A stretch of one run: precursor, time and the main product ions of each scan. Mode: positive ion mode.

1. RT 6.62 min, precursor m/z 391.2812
(113.1103, 37) | (148.9702, 100) | (166.9931, 17) | (261.1533, 25) | (279.0806, 92) | (279.7051, 5) | (346.1584, 4) | (355.2861, 6) | (373.1334, 8) | (374.0519, 4)

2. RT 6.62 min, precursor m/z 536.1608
(149.0439, 47) | (167.0545, 16) | (221.0830, 11) | (223.0621, 10) | (239.0932, 6) | (281.0494, 53) | (299.0600, 100) | (344.9743, 22) | (359.0261, 16) | (415.0345, 40)

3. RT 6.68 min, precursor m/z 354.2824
(103.0609, 100) | (103.8945, 2) | (175.0379, 61) | (267.0190, 2) | (294.0522, 3) | (309.2142, 6) | (336.0970, 9) | (337.2277, 41)

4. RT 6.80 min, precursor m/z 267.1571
(123.1561, 11) | (169.2029, 15) | (206.9517, 8) | (209.1946, 8) | (210.2000, 12) | (211.0815, 19) | (221.0897, 8) | (225.1508, 7) | (231.1818, 14) | (249.1190, 100)

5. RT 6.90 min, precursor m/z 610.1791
(149.0437, 15) | (221.0826, 24) | (239.0932, 16) | (281.0492, 10) | (285.0080, 31) | (299.0596, 21) | (355.0676, 100) | (400.9818, 10) | (415.0342, 9) | (418.9917, 9)

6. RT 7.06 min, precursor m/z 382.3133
(95.0861, 8) | (103.0748, 100) | (128.9525, 8) | (178.9725, 7) | (199.0017, 8) | (258.9935, 11) | (266.2843, 8) | (284.2935, 12) | (340.3159, 7) | (382.3172, 48)

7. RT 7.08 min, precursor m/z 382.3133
(103.0719, 100) | (175.1380, 62) | (193.1668, 13) | (247.2588, 14) | (284.3156, 25) | (337.3076, 15) | (340.3132, 14) | (347.2843, 14) | (364.1828, 55) | (365.1904, 52)

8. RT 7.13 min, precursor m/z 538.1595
(149.0437, 67) | (167.0540, 28) | (281.0486, 42) | (283.0464, 43) | (299.0594, 86) | (300.0597, 39) | (301.0566, 100) | (346.9716, 30) | (361.0229, 22) | (417.0311, 71)

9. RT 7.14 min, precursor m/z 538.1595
(281.0790, 6) | (282.0356, 5) | (283.0623, 12) | (301.0161, 3) | (478.0545, 2) | (505.0533, 38) | (521.0880, 100) | (529.6626, 5)

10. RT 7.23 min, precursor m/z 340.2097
(263.1995, 4) | (266.1827, 6) | (277.1202, 98) | (280.0804, 17) | (281.1840, 7) | (294.9940, 100) | (296.1008, 7) | (297.9517, 8) | (322.3180, 32) | (323.1023, 26)

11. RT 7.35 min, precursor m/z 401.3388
(229.1764, 4) | (253.1674, 5) | (255.1914, 5) | (323.2798, 5) | (329.2528, 5) | (341.1974, 8) | (355.3044, 8) | (365.2849, 39) | (383.3677, 100) | (384.3275, 13)

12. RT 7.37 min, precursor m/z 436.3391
(213.1117, 5) | (322.9763, 5) | (324.9312, 7) | (376.2853, 5) | (377.4016, 8) | (378.2397, 5) | (383.2449, 6) | (391.2501, 100) | (418.1404, 11) | (419.2076, 17)

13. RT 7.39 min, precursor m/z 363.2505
(148.9659, 17) | (247.0523, 100) | (265.1200, 18) | (303.1445, 23) | (318.2513, 16) | (319.0182, 15) | (320.0038, 11) | (327.2950, 6) | (345.2183, 42) | (346.2305, 13)

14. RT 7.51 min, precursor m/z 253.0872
(138.0888, 25) | (169.0927, 5) | (178.2261, 19) | (193.2106, 9) | (195.1989, 11) | (196.1197, 60) | (211.0516, 21) | (217.2151, 14) | (235.1340, 100) | (236.1141, 33)

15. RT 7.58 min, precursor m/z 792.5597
(517.2383, 3) | (605.6845, 10) | (606.4972, 19) | (607.5967, 100) | (651.6311, 8) | (710.3148, 3) | (748.8529, 3) | (770.8005, 3) | (774.6708, 4) | (775.3936, 3)

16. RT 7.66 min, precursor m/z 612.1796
(149.0435, 19) | (221.0827, 26) | (285.0080, 34) | (287.0051, 23) | (299.0591, 19) | (355.0677, 56) | (356.0681, 34) | (357.0654, 100) | (417.0328, 13) | (556.0944, 15)

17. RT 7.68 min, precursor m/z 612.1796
(281.0178, 5) | (283.0448, 6) | (355.0208, 50) | (356.1005, 32) | (357.0317, 100) | (555.0911, 7) | (556.1916, 21) | (579.0686, 9) | (594.3040, 5) | (595.2338, 16)

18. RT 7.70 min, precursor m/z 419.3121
(127.1534, 65) | (275.1945, 100) | (293.2435, 29) | (333.9944, 16) | (359.0449, 27) | (373.9875, 19) | (374.9895, 15) | (383.3288, 17) | (401.0673, 61) | (402.0482, 31)

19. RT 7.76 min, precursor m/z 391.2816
(71.0621, 16) | (113.0555, 31) | (148.9326, 100) | (166.9554, 18) | (261.0689, 21) | (279.1417, 78) | (346.1863, 8) | (347.1672, 4) | (373.3308, 9) | (374.3237, 5)

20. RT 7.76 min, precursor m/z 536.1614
(149.0438, 44) | (167.0544, 16) | (221.0825, 9) | (223.0620, 9) | (281.0491, 49) | (299.0596, 100) | (341.0155, 6) | (344.9739, 22) | (359.0258, 15) | (415.0341, 40)

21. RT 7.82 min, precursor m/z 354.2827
(103.0344, 100) | (174.9912, 68) | (336.2529, 6) | (337.1693, 33)

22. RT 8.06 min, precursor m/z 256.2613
(108.0124, 22) | (124.1098, 18) | (126.1161, 9) | (131.1250, 8) | (173.1793, 12) | (185.1780, 14) | (196.1138, 15) | (214.1627, 15) | (238.2007, 100) | (239.1556, 32)

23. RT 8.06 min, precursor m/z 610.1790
(149.0439, 16) | (221.0827, 23) | (239.0932, 16) | (281.0495, 10) | (285.0078, 34) | (299.0593, 23) | (355.0674, 100) | (400.9808, 9) | (415.0348, 10) | (418.9909, 9)

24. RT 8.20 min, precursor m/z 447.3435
(335.0421, 3) | (344.1849, 4) | (345.1575, 2) | (346.1652, 25) | (347.1723, 2) | (360.1798, 3) | (374.1963, 11) | (389.2195, 100) | (391.1042, 40)

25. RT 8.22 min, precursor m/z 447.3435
(141.0226, 13) | (289.1917, 15) | (307.2077, 5) | (386.9567, 3) | (389.2136, 100) | (390.1455, 6) | (391.0707, 29) | (429.2349, 3) | (430.4873, 3) | (431.1466, 15)

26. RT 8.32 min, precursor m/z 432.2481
(98.9836, 30) | (208.9511, 6) | (210.9484, 9) | (331.1282, 90) | (387.1904, 100)

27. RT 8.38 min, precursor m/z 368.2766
(85.0606, 49) | (123.1229, 20) | (147.0595, 18) | (189.1371, 100) | (207.1742, 66) | (309.1936, 63) | (323.2319, 18) | (327.1155, 23) | (350.3666, 35) | (351.3226, 33)

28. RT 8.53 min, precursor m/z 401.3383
(201.0858, 5) | (217.1606, 5) | (257.2369, 6) | (271.2303, 7) | (313.1159, 8) | (355.2244, 9) | (356.2327, 5) | (365.2690, 35) | (383.2647, 100) | (384.3027, 11)

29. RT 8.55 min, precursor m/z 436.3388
(189.0839, 6) | (215.1952, 7) | (323.0023, 6) | (373.2809, 7) | (376.3790, 6) | (391.3484, 100) | (392.8036, 7) | (394.1628, 5) | (418.1919, 15) | (419.1231, 13)

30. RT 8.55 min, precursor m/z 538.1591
(149.0438, 78) | (167.0542, 26) | (281.0493, 43) | (283.0469, 49) | (299.0593, 96) | (300.0596, 43) | (301.0571, 100) | (346.9705, 38) | (361.0231, 24) | (417.0319, 76)

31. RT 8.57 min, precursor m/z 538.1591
(280.9523, 9) | (282.1610, 3) | (283.0049, 11) | (493.5981, 3) | (503.9244, 2) | (505.0498, 45) | (519.5990, 3) | (521.0298, 100) | (521.8129, 2)

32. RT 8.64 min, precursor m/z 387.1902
(163.0739, 3) | (175.0140, 11) | (176.0177, 5) | (231.0766, 4) | (232.0796, 5) | (275.0661, 6) | (276.0693, 7) | (331.1283, 27) | (332.1318, 100)

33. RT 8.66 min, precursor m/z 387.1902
(163.1197, 6) | (325.1969, 5) | (331.1228, 25) | (332.1123, 100) | (343.1107, 24) | (370.2528, 4) | (371.2217, 3)

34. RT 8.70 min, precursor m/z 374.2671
(209.1908, 6) | (289.1932, 10) | (311.2422, 100) | (315.0428, 15) | (329.1649, 73) | (329.9460, 9) | (345.0546, 12) | (356.2512, 27) | (357.2489, 58) | (358.0688, 12)

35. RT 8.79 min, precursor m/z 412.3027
(144.0634, 15) | (144.9805, 19) | (191.1805, 56) | (215.1028, 17) | (349.2994, 17) | (353.1940, 100) | (367.2534, 32) | (368.9796, 17) | (394.1512, 37) | (395.2069, 50)

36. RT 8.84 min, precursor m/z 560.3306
(156.1428, 41) | (174.0525, 100) | (462.1058, 6) | (479.2234, 8) | (484.3680, 7) | (497.3265, 15) | (515.4063, 5) | (516.0336, 7) | (542.2480, 98) | (543.1952, 10)

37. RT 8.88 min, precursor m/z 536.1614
(149.0437, 45) | (167.0542, 18) | (184.0719, 21) | (221.0825, 10) | (223.0618, 9) | (281.0490, 51) | (299.0594, 100) | (344.9741, 21) | (359.0256, 15) | (415.0338, 39)

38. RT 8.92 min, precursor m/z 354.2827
(103.0193, 100) | (175.0204, 72) | (295.1068, 3) | (309.2654, 3) | (319.2143, 3) | (336.2264, 8) | (337.1921, 36)

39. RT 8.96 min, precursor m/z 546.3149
(142.0691, 36) | (160.0494, 76) | (361.2294, 14) | (459.0217, 6) | (465.2861, 7) | (486.2526, 6) | (501.1794, 8) | (501.8912, 9) | (528.3718, 100) | (529.4413, 15)

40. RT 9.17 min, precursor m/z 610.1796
(149.0437, 14) | (221.0825, 23) | (239.0930, 16) | (281.0488, 11) | (285.0077, 31) | (299.0596, 22) | (355.0673, 100) | (400.9819, 10) | (415.0340, 9) | (418.9921, 8)

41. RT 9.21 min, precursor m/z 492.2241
(429.2318, 16) | (431.8836, 9) | (447.2683, 100) | (448.2249, 19) | (461.1708, 16) | (462.1242, 13) | (466.2315, 11) | (474.2448, 81) | (475.1960, 27) | (484.0609, 27)

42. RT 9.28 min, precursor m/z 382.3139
(103.1220, 100) | (175.0572, 43) | (284.2678, 20) | (322.0402, 11) | (322.9521, 12) | (337.1653, 33) | (338.0872, 14) | (338.9724, 11) | (364.2658, 36) | (365.2435, 29)

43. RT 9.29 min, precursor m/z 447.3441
(149.0223, 5) | (273.2190, 7) | (329.1632, 3) | (344.1852, 6) | (345.1566, 4) | (346.1650, 36) | (360.1796, 5) | (374.1957, 13) | (389.2194, 100) | (391.1045, 7)

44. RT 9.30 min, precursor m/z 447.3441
(141.0735, 14) | (273.1745, 5) | (289.1239, 24) | (307.1961, 11) | (356.2785, 5) | (389.2135, 100) | (390.2780, 5) | (402.7523, 6) | (429.2335, 8) | (431.0677, 22)

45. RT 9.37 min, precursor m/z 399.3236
(199.1328, 11) | (255.2122, 28) | (273.2815, 10) | (299.0677, 66) | (300.1964, 6) | (339.2563, 6) | (355.0520, 11) | (363.4235, 12) | (381.2496, 100) | (382.2784, 9)

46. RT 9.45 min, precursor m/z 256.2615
(150.1021, 10) | (153.0990, 9) | (156.1635, 10) | (198.1515, 15) | (200.9448, 11) | (215.1461, 12) | (221.1830, 23) | (228.2314, 15) | (238.2815, 100) | (239.0105, 22)

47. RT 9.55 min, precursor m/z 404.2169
(113.0614, 14) | (267.1815, 14) | (325.1284, 12) | (340.2763, 14) | (341.2852, 24) | (345.0192, 14) | (359.2228, 29) | (369.2333, 17) | (386.1938, 100) | (387.1839, 96)

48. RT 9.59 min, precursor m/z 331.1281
(174.9401, 66) | (230.9697, 39) | (252.9588, 31) | (254.9779, 17) | (271.1848, 25) | (274.9454, 100) | (286.1691, 9) | (289.1105, 8) | (313.1489, 46) | (314.0794, 11)

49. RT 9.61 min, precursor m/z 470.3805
(381.3434, 12) | (399.4306, 54) | (407.3639, 11) | (417.3058, 100) | (425.4567, 17) | (426.9009, 10) | (435.3371, 21) | (452.2260, 13) | (453.3171, 37) | (456.1754, 24)

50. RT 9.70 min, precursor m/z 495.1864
(127.0147, 14) | (179.0453, 12) | (181.0245, 38) | (195.0401, 12) | (209.0558, 9) | (283.1074, 23) | (313.1175, 67) | (369.1798, 100) | (439.1247, 87) | (495.1870, 49)

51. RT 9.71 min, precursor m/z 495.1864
(369.2115, 16) | (406.9376, 4) | (433.9744, 11) | (435.1421, 4) | (439.0757, 100) | (440.0752, 11) | (450.8062, 6) | (451.8509, 3) | (477.1884, 16) | (478.1548, 5)

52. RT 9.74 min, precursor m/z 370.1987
(209.1355, 28) | (279.0385, 54) | (309.9930, 18) | (311.1862, 43) | (313.0841, 14) | (314.1324, 52) | (325.0862, 100) | (328.9017, 21) | (352.0930, 31) | (353.0716, 14)

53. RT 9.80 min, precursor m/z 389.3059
(85.0394, 51) | (145.0336, 91) | (312.2383, 83) | (329.0855, 57) | (330.2400, 100) | (343.6914, 100) | (344.3795, 41) | (345.0721, 84) | (371.2610, 90) | (372.1653, 89)

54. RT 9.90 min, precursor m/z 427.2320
(111.0516, 4) | (129.0185, 16) | (141.0789, 4) | (269.1456, 100) | (287.1657, 28) | (367.1077, 4) | (381.3018, 4) | (382.2842, 5) | (409.1053, 14) | (410.2569, 5)

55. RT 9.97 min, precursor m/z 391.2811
(113.0512, 39) | (148.9182, 100) | (166.9515, 23) | (203.1577, 3) | (261.1377, 17) | (279.0875, 95) | (333.2189, 14) | (346.9923, 3) | (373.1870, 9) | (374.3274, 4)

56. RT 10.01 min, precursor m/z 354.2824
(103.0273, 100) | (175.0362, 66) | (199.0833, 2) | (255.1444, 6) | (267.0815, 2) | (299.2346, 4) | (309.1393, 3) | (336.2774, 6) | (337.1812, 35)

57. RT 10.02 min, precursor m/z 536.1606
(149.0438, 43) | (167.0543, 15) | (184.0720, 9) | (221.0827, 8) | (223.0621, 8) | (281.0491, 52) | (299.0596, 100) | (344.9741, 21) | (359.0258, 15) | (415.0339, 39)

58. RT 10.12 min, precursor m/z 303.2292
(187.0594, 5) | (201.1594, 11) | (205.0373, 4) | (215.0665, 3) | (243.1092, 10) | (257.1665, 9) | (261.1414, 4) | (267.1281, 20) | (285.1284, 100) | (286.1071, 14)

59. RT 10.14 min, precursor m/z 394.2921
(84.9914, 42) | (131.0312, 30) | (157.0238, 65) | (191.0869, 73) | (215.2092, 100) | (233.1413, 47) | (335.1885, 52) | (350.9642, 37) | (376.1602, 82) | (377.1057, 55)

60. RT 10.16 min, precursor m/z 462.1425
(213.0668, 3) | (241.2991, 2) | (371.0991, 24) | (385.3659, 3) | (404.2686, 3) | (417.2078, 7) | (417.8899, 3) | (421.0186, 2) | (444.9888, 100) | (445.9354, 4)

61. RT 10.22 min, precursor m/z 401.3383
(203.0893, 5) | (217.1412, 4) | (257.1276, 8) | (301.2380, 5) | (341.0961, 5) | (356.3829, 8) | (365.3181, 27) | (366.3398, 6) | (383.3680, 100) | (384.2062, 14)

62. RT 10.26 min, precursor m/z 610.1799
(149.0437, 15) | (221.0825, 26) | (239.0929, 14) | (281.0487, 11) | (285.0075, 32) | (299.0592, 20) | (355.0672, 100) | (400.9814, 9) | (415.0338, 8) | (418.9911, 8)

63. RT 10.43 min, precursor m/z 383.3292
(103.0915, 17) | (163.1789, 26) | (285.2668, 15) | (323.1862, 18) | (324.1907, 19) | (339.1935, 18) | (347.9830, 11) | (365.3344, 100) | (366.2502, 26) | (383.3323, 92)

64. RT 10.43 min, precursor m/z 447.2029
(165.0298, 3) | (241.0606, 1) | (297.1228, 3) | (346.1651, 4) | (353.1852, 29) | (361.0256, 1) | (374.1969, 2) | (389.2199, 15) | (391.1407, 16) | (447.2032, 100)

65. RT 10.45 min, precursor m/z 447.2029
(141.0880, 28) | (289.0895, 29) | (307.2169, 8) | (353.0999, 51) | (389.1984, 100) | (391.1027, 83) | (392.1931, 12) | (402.8538, 12) | (429.2559, 15) | (431.0452, 35)

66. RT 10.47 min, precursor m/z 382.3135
(103.0937, 100) | (175.0802, 40) | (284.2966, 27) | (322.3235, 16) | (336.1783, 10) | (337.3121, 28) | (339.0167, 11) | (340.0967, 11) | (364.3863, 83) | (365.2769, 40)

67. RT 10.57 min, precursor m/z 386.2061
(109.1347, 6) | (295.1499, 6) | (312.2331, 11) | (323.3044, 11) | (326.1258, 8) | (327.0542, 8) | (341.2151, 16) | (342.0542, 8) | (368.2386, 100) | (369.2451, 32)

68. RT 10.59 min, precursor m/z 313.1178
(91.1167, 22) | (148.9660, 34) | (174.9858, 19) | (204.9579, 100) | (239.0401, 40) | (253.2596, 32) | (257.0836, 58) | (271.1333, 21) | (285.2218, 20) | (295.1928, 50)

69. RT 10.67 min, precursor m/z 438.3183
(213.0665, 31) | (217.0615, 100) | (231.1463, 19) | (361.2032, 33) | (378.3768, 29) | (379.2669, 28) | (393.2928, 61) | (394.8778, 20) | (420.1507, 65) | (421.0925, 48)

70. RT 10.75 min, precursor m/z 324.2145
(264.0737, 21) | (266.1495, 5) | (268.1434, 4) | (279.1389, 100) | (279.9159, 7) | (282.0169, 3) | (289.2149, 7) | (292.2832, 6) | (306.1105, 44) | (307.0577, 27)

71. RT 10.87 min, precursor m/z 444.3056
(263.2244, 15) | (356.8499, 15) | (381.2314, 33) | (399.1443, 100) | (400.0474, 19) | (400.9879, 19) | (412.2404, 19) | (426.2746, 57) | (427.3367, 19) | (429.0455, 38)

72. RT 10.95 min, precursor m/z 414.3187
(145.0870, 32) | (193.1859, 42) | (211.0900, 100) | (217.1558, 23) | (337.2606, 23) | (351.2058, 28) | (355.1908, 57) | (369.1234, 30) | (396.1005, 25) | (397.2071, 29)

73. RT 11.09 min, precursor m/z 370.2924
(85.0398, 14) | (191.1668, 9) | (209.1072, 13) | (227.1256, 4) | (311.1558, 100) | (312.1526, 10) | (325.1735, 10) | (328.9131, 5) | (352.1133, 6) | (353.0921, 5)

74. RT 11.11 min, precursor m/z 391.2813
(71.1016, 17) | (113.1031, 41) | (148.9729, 92) | (167.0893, 20) | (261.0511, 21) | (279.1362, 100) | (280.0636, 3) | (331.0599, 6) | (346.9591, 3) | (373.2213, 7)

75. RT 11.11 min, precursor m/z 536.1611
(149.0437, 47) | (167.0541, 16) | (221.0824, 10) | (223.0620, 10) | (281.0489, 55) | (299.0595, 100) | (341.0145, 7) | (344.9739, 24) | (359.0257, 15) | (415.0338, 40)

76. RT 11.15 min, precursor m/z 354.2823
(103.0451, 100) | (175.0583, 71) | (199.0434, 5) | (255.0967, 8) | (267.0480, 4) | (296.1604, 2) | (299.2010, 4) | (309.2742, 7) | (336.1786, 11) | (337.1737, 30)

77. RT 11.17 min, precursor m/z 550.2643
(149.0438, 31) | (167.0534, 10) | (221.0822, 51) | (225.0412, 36) | (239.0934, 35) | (295.1017, 11) | (299.0575, 19) | (337.0192, 9) | (393.0834, 83) | (449.1454, 100)

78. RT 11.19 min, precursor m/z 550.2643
(221.0062, 12) | (295.0622, 5) | (369.1052, 13) | (443.0574, 8) | (449.0807, 18) | (490.4031, 3) | (491.3134, 5) | (494.2286, 100) | (532.1567, 7) | (533.1495, 32)

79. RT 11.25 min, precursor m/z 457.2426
(325.1914, 12) | (397.9823, 17) | (399.2698, 100) | (400.1685, 13) | (412.2611, 23) | (413.0721, 20) | (425.2107, 83) | (438.9722, 61) | (440.0172, 26) | (447.8846, 15)

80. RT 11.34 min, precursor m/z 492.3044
(183.9983, 100) | (399.7011, 27) | (400.3824, 5) | (429.3020, 2) | (447.2416, 11) | (448.0002, 3) | (448.9137, 2) | (474.3014, 88) | (475.4207, 3)

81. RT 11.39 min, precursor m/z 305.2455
(163.0402, 6) | (207.1606, 7) | (235.1352, 100) | (245.1143, 25) | (259.3167, 6) | (262.9881, 11) | (264.0213, 14) | (269.3113, 11) | (287.0766, 41) | (288.1196, 22)

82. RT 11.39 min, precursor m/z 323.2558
(141.1258, 6) | (180.9771, 34) | (189.1638, 8) | (235.1676, 43) | (258.9936, 8) | (280.8839, 35) | (281.8807, 9) | (298.8929, 21) | (305.2454, 100) | (305.2939, 16)

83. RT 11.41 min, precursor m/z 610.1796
(149.0437, 14) | (221.0825, 28) | (239.0930, 18) | (281.0493, 11) | (285.0076, 33) | (299.0595, 23) | (355.0673, 100) | (400.9818, 10) | (415.0335, 9) | (418.9926, 7)

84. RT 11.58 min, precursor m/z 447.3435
(136.9984, 4) | (149.0222, 13) | (155.0090, 5) | (211.0334, 4) | (344.1901, 5) | (345.1544, 4) | (346.1655, 25) | (361.0265, 4) | (374.1962, 12) | (389.2193, 100)

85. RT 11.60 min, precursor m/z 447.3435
(141.0588, 36) | (289.0455, 52) | (307.1588, 15) | (389.2158, 100) | (390.1822, 9) | (402.4569, 24) | (421.1231, 4) | (429.2003, 12) | (430.2351, 9) | (431.1101, 45)

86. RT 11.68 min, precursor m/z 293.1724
(138.0855, 15) | (164.0891, 21) | (178.1899, 11) | (221.1468, 100) | (236.1635, 81) | (237.0564, 69) | (250.2131, 34) | (265.1662, 10) | (275.1356, 34) | (276.1848, 14)

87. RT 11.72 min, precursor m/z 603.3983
(269.2327, 8) | (361.2774, 14) | (386.0364, 5) | (407.9952, 5) | (529.3415, 6) | (536.6505, 7) | (545.3724, 100) | (553.3107, 13) | (557.6172, 19) | (585.2403, 6)

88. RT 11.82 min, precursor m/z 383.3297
(163.1270, 19) | (247.2629, 75) | (255.2371, 13) | (281.2540, 11) | (323.2680, 19) | (324.1731, 13) | (325.3830, 17) | (365.2357, 100) | (366.2080, 28) | (367.3559, 12)

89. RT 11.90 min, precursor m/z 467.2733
(313.3300, 15) | (404.1718, 19) | (407.0259, 32) | (421.2249, 16) | (422.3696, 23) | (423.0608, 35) | (426.2052, 16) | (431.2561, 14) | (449.2364, 100) | (450.0649, 30)

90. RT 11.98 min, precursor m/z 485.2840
(419.2474, 47) | (425.1153, 30) | (427.0138, 16) | (440.4704, 23) | (441.2401, 25) | (442.0527, 14) | (456.3118, 15) | (467.4211, 52) | (468.3932, 100) | (476.8772, 21)

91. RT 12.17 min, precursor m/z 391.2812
(113.0077, 34) | (148.9280, 100) | (166.9505, 21) | (246.9277, 3) | (261.0202, 26) | (279.0318, 94) | (332.1458, 4) | (347.0664, 6) | (373.2684, 8) | (374.2529, 5)

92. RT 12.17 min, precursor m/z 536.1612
(149.0437, 45) | (167.0542, 18) | (184.0719, 9) | (221.0826, 9) | (223.0621, 9) | (281.0490, 50) | (299.0595, 100) | (344.9740, 24) | (359.0257, 16) | (415.0338, 39)

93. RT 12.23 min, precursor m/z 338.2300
(151.0516, 2) | (268.1934, 4) | (280.1478, 6) | (292.2336, 3) | (293.1066, 100) | (294.0010, 5) | (296.9855, 3) | (303.2713, 5) | (320.2106, 25) | (321.2321, 23)

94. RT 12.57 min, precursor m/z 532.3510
(195.0015, 3) | (319.1063, 4) | (375.1695, 100) | (431.2313, 76) | (487.2933, 28) | (532.3494, 4)

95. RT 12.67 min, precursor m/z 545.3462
(104.1061, 12) | (184.0718, 100) | (185.0756, 35) | (186.0760, 37) | (191.1594, 6) | (193.7704, 6) | (283.3484, 6) | (393.8063, 5) | (471.1790, 8)

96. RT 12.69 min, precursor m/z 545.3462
(184.1752, 15) | (323.1151, 11) | (443.0551, 29) | (445.3123, 11) | (472.2724, 25) | (485.2008, 22) | (515.0594, 17) | (527.2540, 100) | (528.2976, 15) | (536.9080, 15)

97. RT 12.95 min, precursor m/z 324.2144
(106.8589, 14) | (115.1506, 14) | (173.7946, 15) | (184.0710, 21) | (241.1623, 43) | (259.1732, 100) | (264.2060, 17) | (277.1849, 52) | (282.9998, 64) | (283.1730, 19)

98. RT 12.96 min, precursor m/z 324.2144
(264.0571, 21) | (265.0366, 5) | (267.1967, 3) | (279.0826, 100) | (282.0461, 4) | (283.2290, 30) | (283.9310, 2) | (301.1790, 3) | (306.1351, 11) | (307.1226, 6)

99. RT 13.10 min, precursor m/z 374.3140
(85.0058, 17) | (86.0752, 5) | (211.1561, 6) | (212.1455, 13) | (213.1641, 6) | (313.2089, 13) | (314.1865, 83) | (315.1957, 100) | (319.0801, 24) | (329.2726, 3)

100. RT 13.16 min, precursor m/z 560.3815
(300.3703, 10) | (387.4001, 11) | (388.3693, 40) | (403.3054, 17) | (486.2611, 10) | (497.8082, 13) | (500.1962, 9) | (515.3531, 100) | (542.2248, 34) | (543.1403, 18)

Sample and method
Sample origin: Mus musculus
Study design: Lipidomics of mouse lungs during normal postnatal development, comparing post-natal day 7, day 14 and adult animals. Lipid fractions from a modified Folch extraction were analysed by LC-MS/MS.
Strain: C57BL/6J
Material: lung
Method: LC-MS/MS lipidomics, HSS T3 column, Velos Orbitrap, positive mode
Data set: Lipidomics reveals dramatic lipid compositional changes in the maturing postnatal lung
